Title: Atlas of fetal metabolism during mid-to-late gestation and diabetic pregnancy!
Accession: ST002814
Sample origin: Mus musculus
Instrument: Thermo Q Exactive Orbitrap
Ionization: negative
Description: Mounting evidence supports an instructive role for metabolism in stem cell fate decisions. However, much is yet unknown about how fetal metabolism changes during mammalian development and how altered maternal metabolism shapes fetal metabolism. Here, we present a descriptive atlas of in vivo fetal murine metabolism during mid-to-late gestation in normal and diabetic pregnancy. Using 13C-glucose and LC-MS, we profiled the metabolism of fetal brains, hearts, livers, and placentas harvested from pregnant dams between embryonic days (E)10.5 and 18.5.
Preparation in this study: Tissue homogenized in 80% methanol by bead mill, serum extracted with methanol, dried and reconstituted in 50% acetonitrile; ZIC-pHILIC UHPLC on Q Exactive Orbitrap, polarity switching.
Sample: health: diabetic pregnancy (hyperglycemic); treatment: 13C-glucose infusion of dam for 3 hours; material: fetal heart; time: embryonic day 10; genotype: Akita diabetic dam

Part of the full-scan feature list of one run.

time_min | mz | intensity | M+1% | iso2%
6.97 | 283.030 | 3.5e5 | - | -
6.97 | 160.061 | 2.6e5 | - | -
6.97 | 326.065 | 2.4e5 | - | -
6.97 | 139.984 | 2.1e5 | - | -
6.97 | 196.064 | 1.9e5 | - | -
6.97 | 72.942 | 1.7e5 | - | -
6.97 | 176.009 | 1.7e5 | - | -
6.97 | 290.089 | 1.6e5 | - | -
6.97 | 220.937 | 1.4e5 | - | -
6.97 | 259.052 | 1.3e5 | - | -
6.97 | 344.076 | 1.2e5 | - | -
6.97 | 321.049 | 1.2e5 | - | -
6.97 | 361.007 | 1.1e5 | - | -
6.97 | 360.030 | 1.1e5 | - | -
6.97 | 176.056 | 1.1e5 | - | -
6.97 | 211.973 | 9.8e4 | - | -
6.97 | 330.060 | 9.6e4 | - | -
6.97 | 256.114 | 9.5e4 | - | -
6.97 | 70.945 | 9.3e4 | - | -
6.97 | 282.034 | 8.8e4 | - | -
6.97 | 72.008 | 8.7e4 | - | -
6.97 | 253.104 | 8.7e4 | - | -
6.97 | 189.088 | 8.5e4 | - | -
6.97 | 217.072 | 8.3e4 | - | -
6.97 | 328.062 | 8.1e4 | - | -
6.97 | 227.951 | 7.4e4 | - | -
6.97 | 100.970 | 7.2e4 | - | -
6.97 | 346.072 | 6.3e4 | - | -
6.97 | 98.939 | 5.2e4 | - | -
6.97 | 242.103 | 5.1e4 | - | -
6.97 | 332.018 | 4.1e4 | - | -
6.97 | 191.067 | 4.0e4 | - | -
6.97 | 209.030 | 4.0e4 | - | -
7.02 | 242.034 | 3.2e5 | - | -
7.02 | 215.041 | 2.2e5 | - | -
7.02 | 181.028 | 1.7e5 | - | -
7.02 | 216.031 | 1.7e5 | - | -
7.02 | 192.051 | 1.7e5 | - | -
7.02 | 215.115 | 1.6e5 | - | -
7.02 | 214.990 | 1.6e5 | - | -
7.02 | 177.040 | 1.4e5 | - | -
7.02 | 318.010 | 1.2e5 | - | -
7.02 | 215.011 | 1.1e5 | - | -
7.02 | 239.077 | 8.9e4 | - | -
7.02 | 102.019 | 7.8e4 | - | -
7.02 | 213.971 | 7.0e4 | - | -
7.02 | 96.973 | 6.2e4 | - | -
7.02 | 216.087 | 6.1e4 | - | -
7.02 | 96.962 | 5.4e4 | - | -
7.02 | 434.014 | 4.8e4 | - | -
7.02 | 172.040 | 4.7e4 | - | -
7.02 | 221.063 | 3.9e4 | - | -
7.02 | 231.087 | 3.9e4 | - | -
7.07 | 299.025 | 3.5e5 | - | -
7.07 | 197.808 | 3.5e5 | - | -
7.07 | 189.076 | 2.5e5 | - | -
7.07 | 222.046 | 2.1e5 | - | -
7.07 | 262.987 | 2.0e5 | - | -
7.07 | 161.008 | 1.6e5 | - | -
7.07 | 261.992 | 1.4e5 | - | -
7.07 | 298.115 | 1.4e5 | - | -
7.07 | 217.021 | 1.4e5 | - | -
7.07 | 263.990 | 1.3e5 | - | -
7.07 | 184.061 | 1.3e5 | - | -
7.07 | 160.841 | 1.3e5 | - | -
7.07 | 134.894 | 1.2e5 | - | -
7.07 | 162.838 | 1.2e5 | - | -
7.07 | 217.066 | 1.0e5 | - | -
7.07 | 179.034 | 8.3e4 | - | -
7.07 | 298.029 | 8.2e4 | - | -
7.07 | 216.051 | 7.9e4 | - | -
7.07 | 195.124 | 7.8e4 | - | -
7.07 | 369.122 | 7.4e4 | - | -
7.07 | 132.867 | 7.2e4 | - | -
7.07 | 96.944 | 6.9e4 | - | -
7.07 | 147.040 | 6.1e4 | - | -
7.07 | 193.002 | 5.6e4 | - | -
7.07 | 134.864 | 5.0e4 | - | -
7.07 | 216.986 | 5.0e4 | - | -
7.07 | 72.992 | 4.4e4 | - | -
7.07 | 233.067 | 3.9e4 | - | -
7.12 | 215.043 | 2.9e5 | - | -
7.12 | 195.810 | 2.6e5 | - | -
7.12 | 199.805 | 1.7e5 | - | -
7.12 | 350.031 | 1.7e5 | - | -
7.12 | 201.071 | 1.4e5 | - | -
7.12 | 215.078 | 1.2e5 | - | -
7.12 | 352.028 | 1.0e5 | - | -
7.12 | 198.061 | 9.9e4 | - | -
7.12 | 470.169 | 9.3e4 | - | -
7.12 | 376.067 | 7.3e4 | - | -
7.12 | 306.100 | 5.8e4 | - | -
7.12 | 296.260 | 4.1e4 | - | -
7.12 | 228.205 | 3.6e4 | - | -
7.17 | 288.121 | 2.7e5 | 17 | -
7.17 | 375.115 | 2.0e5 | 27 | -
7.17 | 347.075 | 1.7e5 | - | -
7.17 | 195.080 | 1.5e5 | - | -
7.17 | 215.056 | 1.1e5 | - | -
7.17 | 195.058 | 9.7e4 | - | -
7.17 | 399.095 | 8.5e4 | - | -
7.17 | 403.054 | 8.4e4 | - | -
7.17 | 253.010 | 8.0e4 | - | -
7.17 | 391.110 | 7.3e4 | - | -
7.17 | 205.071 | 7.0e4 | - | -
7.17 | 195.088 | 5.7e4 | - | -
7.17 | 233.031 | 5.4e4 | - | -
7.17 | 186.113 | 4.8e4 | - | -
7.17 | 395.013 | 4.8e4 | - | -
7.22 | 256.096 | 2.5e5 | - | -
7.22 | 382.104 | 2.2e5 | - | -
7.22 | 166.038 | 1.7e5 | - | -
7.22 | 195.021 | 1.4e5 | - | -
7.22 | 293.011 | 1.3e5 | - | -
7.22 | 217.019 | 1.2e5 | - | -
7.22 | 389.121 | 1.2e5 | - | -
7.22 | 182.937 | 1.2e5 | - | -
7.22 | 229.083 | 9.0e4 | - | -
7.22 | 349.072 | 8.3e4 | - | -
7.22 | 215.050 | 7.9e4 | - | -
7.22 | 216.944 | 7.1e4 | - | -
7.22 | 386.110 | 6.5e4 | - | -
7.22 | 377.002 | 5.7e4 | - | -
7.22 | 427.127 | 5.4e4 | - | -
7.22 | 226.048 | 5.2e4 | - | -
7.22 | 295.007 | 4.5e4 | - | -
7.28 | 130.050 | 3.4e5 | - | -
7.28 | 214.998 | 3.3e5 | 12 | 34
7.28 | 214.949 | 2.1e5 | - | -
7.28 | 182.020 | 1.8e5 | - | -
7.28 | 103.998 | 1.8e5 | - | -
7.28 | 282.066 | 1.5e5 | - | -
7.28 | 215.071 | 1.4e5 | - | -
7.28 | 183.963 | 1.3e5 | - | -
7.28 | 138.030 | 1.2e5 | - | -
7.28 | 182.988 | 1.0e5 | - | -
7.28 | 79.956 | 9.6e4 | - | -
7.28 | 387.165 | 8.5e4 | - | -
7.28 | 362.103 | 7.8e4 | - | -
7.28 | 436.159 | 7.2e4 | - | -
7.28 | 343.091 | 5.9e4 | - | -
7.28 | 313.135 | 4.6e4 | - | -
7.28 | 184.933 | 3.7e4 | - | -
7.28 | 221.016 | 3.6e4 | - | -
7.33 | 143.034 | 3.3e5 | 17 | -
7.33 | 307.115 | 3.1e5 | 18 | 12
7.33 | 159.065 | 3.0e5 | - | -
7.33 | 310.126 | 2.7e5 | 17 | -
7.33 | 335.095 | 2.0e5 | 18 | -
7.33 | 231.099 | 1.4e5 | - | -
7.33 | 277.059 | 1.3e5 | - | -
7.33 | 182.934 | 1.0e5 | - | -
7.33 | 327.087 | 9.8e4 | - | -
7.33 | 353.089 | 8.7e4 | - | -
7.33 | 407.134 | 8.5e4 | - | -
7.33 | 217.114 | 7.6e4 | - | -
7.33 | 220.003 | 6.9e4 | - | -
7.33 | 408.045 | 6.5e4 | - | -
7.33 | 99.008 | 4.7e4 | - | -
7.33 | 83.013 | 4.1e4 | - | -
7.33 | 224.056 | 4.0e4 | - | -
7.33 | 404.114 | 3.5e4 | - | -
7.38 | 505.106 | 3.3e5 | - | -
7.38 | 92.033 | 2.8e5 | - | -
7.38 | 91.049 | 2.6e5 | - | -
7.38 | 630.121 | 2.5e5 | - | -
7.38 | 242.052 | 2.4e5 | 15 | -
7.38 | 185.076 | 2.1e5 | - | -
7.38 | 370.115 | 1.9e5 | 34 | -
7.38 | 359.120 | 1.8e5 | 32 | -
7.38 | 436.113 | 1.4e5 | - | -
7.38 | 187.061 | 1.4e5 | - | -
7.38 | 407.080 | 9.4e4 | - | -
7.38 | 286.978 | 9.1e4 | - | -
7.38 | 382.048 | 9.1e4 | - | -
7.38 | 334.126 | 8.7e4 | - | -
7.38 | 105.037 | 8.7e4 | - | -
7.38 | 396.019 | 8.7e4 | - | -
7.38 | 547.169 | 8.4e4 | 41 | -
7.38 | 228.081 | 7.9e4 | - | -
7.38 | 147.066 | 7.7e4 | - | -
7.38 | 125.017 | 7.7e4 | - | -
7.38 | 123.048 | 7.1e4 | - | -
7.38 | 182.066 | 6.9e4 | - | -
7.38 | 88.048 | 6.0e4 | - | -
7.38 | 206.009 | 5.8e4 | - | -
7.38 | 632.118 | 5.6e4 | - | -
7.38 | 112.051 | 5.3e4 | - | -
7.38 | 417.188 | 4.3e4 | - | -
7.38 | 163.052 | 3.7e4 | - | -
7.38 | 184.988 | 3.7e4 | - | -
7.38 | 149.054 | 3.5e4 | - | -
7.38 | 141.055 | 3.5e4 | - | -
7.38 | 486.022 | 3.5e4 | - | -
7.38 | 94.990 | 2.3e4 | - | -
7.43 | 123.995 | 2.3e5 | - | -
7.43 | 432.130 | 2.3e5 | 23 | -
7.43 | 131.034 | 2.1e5 | - | -
7.43 | 343.082 | 2.0e5 | - | -
7.43 | 755.136 | 1.4e5 | - | -
7.43 | 118.040 | 1.3e5 | - | -
7.43 | 364.092 | 1.1e5 | - | -
7.43 | 182.992 | 1.1e5 | - | -
7.43 | 492.120 | 9.8e4 | 40 | -
7.43 | 440.038 | 9.8e4 | - | -
7.43 | 372.130 | 8.3e4 | - | -
7.43 | 162.048 | 7.3e4 | - | -
7.43 | 237.061 | 6.8e4 | - | -
7.43 | 95.013 | 6.7e4 | - | -
7.43 | 330.077 | 6.1e4 | - | -
7.43 | 185.045 | 4.0e4 | - | -
7.43 | 182.979 | 3.7e4 | - | -
7.43 | 438.150 | 3.0e4 | - | -
7.48 | 307.081 | 3.0e5 | 21 | 29
7.48 | 123.999 | 2.9e5 | - | -
7.48 | 124.018 | 2.4e5 | 17 | 23
7.48 | 163.999 | 1.7e5 | - | -
7.48 | 182.955 | 1.1e5 | - | -
7.48 | 232.082 | 8.2e4 | - | -
7.48 | 222.062 | 8.1e4 | - | -
7.48 | 167.065 | 6.9e4 | - | -
7.48 | 145.080 | 6.8e4 | - | -
7.48 | 248.980 | 6.2e4 | - | -
7.48 | 137.026 | 5.4e4 | - | -
7.48 | 207.990 | 5.1e4 | - | -
7.48 | 209.009 | 4.8e4 | - | -
7.48 | 167.996 | 4.7e4 | - | -
7.48 | 106.980 | 4.6e4 | - | -
7.48 | 249.126 | 3.9e4 | - | -
7.48 | 241.217 | 3.2e4 | - | -
7.54 | 874.096 | 2.6e5 | 34 | 41
7.54 | 374.037 | 1.7e5 | - | -
7.54 | 145.042 | 1.1e5 | - | -
7.54 | 999.111 | 1.1e5 | - | -
7.54 | 331.146 | 9.5e4 | - | -
7.54 | 190.014 | 9.0e4 | - | -
7.54 | 771.064 | 8.1e4 | - | -
7.54 | 125.987 | 5.8e4 | - | -
7.54 | 202.072 | 5.6e4 | - | -
7.54 | 294.096 | 5.6e4 | - | -
7.54 | 164.996 | 4.1e4 | - | -
7.54 | 81.952 | 4.1e4 | - | -
7.54 | 371.083 | 3.7e4 | - | -
7.54 | 128.007 | 3.7e4 | - | -
7.54 | 224.083 | 3.4e4 | - | -
7.54 | 117.055 | 3.2e4 | - | -
7.54 | 280.081 | 2.4e4 | - | -
7.54 | 114.957 | 2.2e4 | - | -
7.59 | 124.000 | 3.7e5 | - | -
7.59 | 123.997 | 3.2e5 | - | -
7.59 | 521.034 | 2.0e5 | - | -
7.59 | 395.080 | 1.3e5 | - | -
7.59 | 182.972 | 1.2e5 | - | -
7.59 | 170.045 | 1.1e5 | - | -
7.59 | 123.984 | 1.1e5 | - | -
7.59 | 146.058 | 1.1e5 | - | -
7.59 | 250.020 | 9.1e4 | - | -
7.59 | 145.055 | 8.6e4 | - | -
7.59 | 349.066 | 8.1e4 | - | -
7.59 | 110.007 | 6.5e4 | - | -
7.59 | 896.076 | 5.5e4 | - | -
7.59 | 129.091 | 5.0e4 | - | -
7.59 | 328.136 | 4.6e4 | - | -
7.59 | 585.125 | 4.3e4 | - | -
7.59 | 145.037 | 4.0e4 | - | -
7.59 | 460.110 | 3.6e4 | - | -
7.59 | 316.035 | 2.9e4 | - | -
7.59 | 73.567 | 2.7e4 | - | -
7.64 | 123.970 | 3.3e5 | - | -
7.64 | 124.026 | 3.1e5 | - | -
7.64 | 540.054 | 2.3e5 | 23 | -
7.64 | 787.118 | 2.3e5 | 33 | -
7.64 | 276.086 | 8.2e4 | - | -
7.64 | 721.101 | 7.8e4 | - | -
7.64 | 73.568 | 7.4e4 | - | -
7.64 | 596.086 | 7.4e4 | - | -
7.64 | 165.025 | 6.7e4 | - | -
7.64 | 365.137 | 6.5e4 | - | -
7.64 | 358.082 | 5.6e4 | - | -
7.64 | 309.110 | 5.3e4 | - | -
7.64 | 846.115 | 4.9e4 | - | -
7.64 | 188.103 | 4.7e4 | - | -
7.64 | 523.030 | 4.6e4 | - | -
7.64 | 197.975 | 3.6e4 | - | -
7.64 | 273.076 | 3.6e4 | - | -
7.64 | 150.022 | 3.0e4 | - | -
7.64 | 113.060 | 2.3e4 | - | -
7.69 | 279.077 | 2.7e5 | - | -
7.69 | 311.110 | 2.2e5 | 25 | -
7.69 | 173.045 | 1.5e5 | - | -
7.69 | 912.133 | 1.1e5 | 30 | -
7.69 | 191.056 | 1.0e5 | - | -
7.69 | 646.049 | 1.0e5 | - | -
7.69 | 167.043 | 8.6e4 | - | -
7.69 | 361.093 | 7.0e4 | - | -
7.69 | 256.061 | 6.9e4 | - | -
7.69 | 137.027 | 6.3e4 | - | -
7.69 | 257.103 | 6.0e4 | - | -
7.69 | 450.129 | 4.6e4 | - | -
7.69 | 241.012 | 4.5e4 | - | -
7.69 | 411.984 | 4.4e4 | - | -
7.69 | 253.057 | 4.4e4 | - | -
7.69 | 111.019 | 4.3e4 | - | -
7.69 | 270.029 | 4.3e4 | - | -
7.69 | 317.130 | 3.7e4 | - | -
7.69 | 543.016 | 3.6e4 | - | -
7.69 | 771.123 | 3.5e4 | - | -
7.69 | 273.008 | 3.4e4 | - | -
7.69 | 91.021 | 3.2e4 | - | -
7.69 | 161.056 | 3.1e4 | - | -
7.69 | 158.993 | 2.7e4 | - | -
7.69 | 91.039 | 2.5e4 | - | -
7.75 | 297.973 | 3.5e5 | - | -
7.75 | 113.035 | 3.0e5 | - | -
7.75 | 266.088 | 2.6e5 | 23 | 12
7.75 | 391.103 | 1.7e5 | 21 | -
7.75 | 569.187 | 1.5e5 | - | -
7.75 | 418.114 | 1.3e5 | - | -
7.75 | 114.019 | 1.3e5 | - | -
7.75 | 292.059 | 1.1e5 | - | -
7.75 | 320.066 | 9.8e4 | - | -
7.75 | 236.078 | 8.4e4 | - | -
7.75 | 273.000 | 8.2e4 | - | -
7.75 | 255.009 | 6.4e4 | - | -
7.75 | 418.001 | 5.0e4 | - | -
7.75 | 396.006 | 4.9e4 | - | -
7.75 | 376.102 | 4.8e4 | - | -
7.75 | 121.040 | 4.2e4 | - | -
7.75 | 446.145 | 4.2e4 | - | -
7.75 | 245.078 | 3.8e4 | - | -
7.75 | 145.097 | 3.7e4 | - | -
7.75 | 298.972 | 3.5e4 | - | -
7.75 | 259.057 | 3.0e4 | - | -
7.75 | 105.055 | 2.8e4 | - | -
7.75 | 164.990 | 2.7e4 | - | -
7.80 | 444.173 | 2.1e5 | 18 | -
7.80 | 299.025 | 1.6e5 | - | -
7.80 | 264.109 | 1.6e5 | - | -
7.80 | 321.131 | 1.4e5 | - | -
7.80 | 245.013 | 1.3e5 | - | -
7.80 | 471.105 | 1.1e5 | - | -
7.80 | 196.028 | 1.0e5 | - | -
7.80 | 661.105 | 9.8e4 | - | -
7.80 | 221.077 | 8.6e4 | - | -
7.80 | 591.139 | 7.3e4 | - | -
7.80 | 278.043 | 6.2e4 | - | -
7.80 | 257.078 | 5.3e4 | - | -
7.80 | 272.109 | 4.6e4 | - | -
7.80 | 94.992 | 4.2e4 | - | -
7.80 | 342.098 | 4.0e4 | - | -
7.80 | 202.119 | 3.0e4 | - | -
7.80 | 148.004 | 2.7e4 | - | -
7.85 | 175.061 | 1.3e5 | - | -
7.85 | 377.002 | 1.2e5 | - | -
7.85 | 388.024 | 1.1e5 | - | -
7.85 | 417.095 | 7.4e4 | - | -
7.85 | 449.109 | 7.3e4 | - | -
7.85 | 536.090 | 7.0e4 | - | -
7.85 | 299.969 | 4.3e4 | - | -
7.85 | 201.040 | 4.2e4 | - | -
7.85 | 375.950 | 4.1e4 | - | -
7.85 | 275.023 | 4.0e4 | - | -
7.85 | 298.029 | 3.4e4 | - | -
7.85 | 434.124 | 1.9e4 | - | -
7.90 | 433.057 | 2.0e5 | - | -
7.90 | 628.177 | 1.9e5 | - | -
7.90 | 217.083 | 1.4e5 | - | -
7.90 | 152.534 | 1.0e5 | - | -
7.90 | 468.011 | 8.1e4 | - | -
7.90 | 286.115 | 6.0e4 | - | -
7.90 | 580.168 | 5.3e4 | - | -
7.90 | 131.502 | 3.5e4 | - | -
7.90 | 171.029 | 3.3e4 | - | -
7.90 | 181.025 | 3.0e4 | - | -
7.90 | 112.011 | 2.6e4 | - | -
7.90 | 137.035 | 2.6e4 | - | -
7.96 | 145.050 | 3.6e5 | - | -
7.96 | 573.128 | 3.0e5 | 28 | -
7.96 | 593.145 | 2.5e5 | 45 | -
7.96 | 324.094 | 2.4e5 | - | -
7.96 | 173.008 | 2.2e5 | - | -
7.96 | 344.006 | 2.1e5 | - | -
7.96 | 308.042 | 1.5e5 | - | -
7.96 | 199.037 | 1.2e5 | - | -
7.96 | 460.026 | 1.0e5 | - | -
7.96 | 293.043 | 9.8e4 | - | -
7.96 | 488.162 | 9.3e4 | - | -
7.96 | 271.061 | 8.2e4 | - | -
7.96 | 364.038 | 8.0e4 | - | -
7.96 | 595.111 | 7.8e4 | 36 | -
7.96 | 180.030 | 7.5e4 | - | -
7.96 | 579.148 | 7.2e4 | - | -
7.96 | 286.187 | 7.0e4 | - | -
7.96 | 390.034 | 7.0e4 | - | -
7.96 | 550.077 | 6.5e4 | - | -
7.96 | 286.082 | 6.5e4 | - | -
7.96 | 302.099 | 6.3e4 | - | -
7.96 | 284.991 | 5.1e4 | - | -
7.96 | 497.149 | 4.8e4 | - | -
7.96 | 316.115 | 3.5e4 | - | -
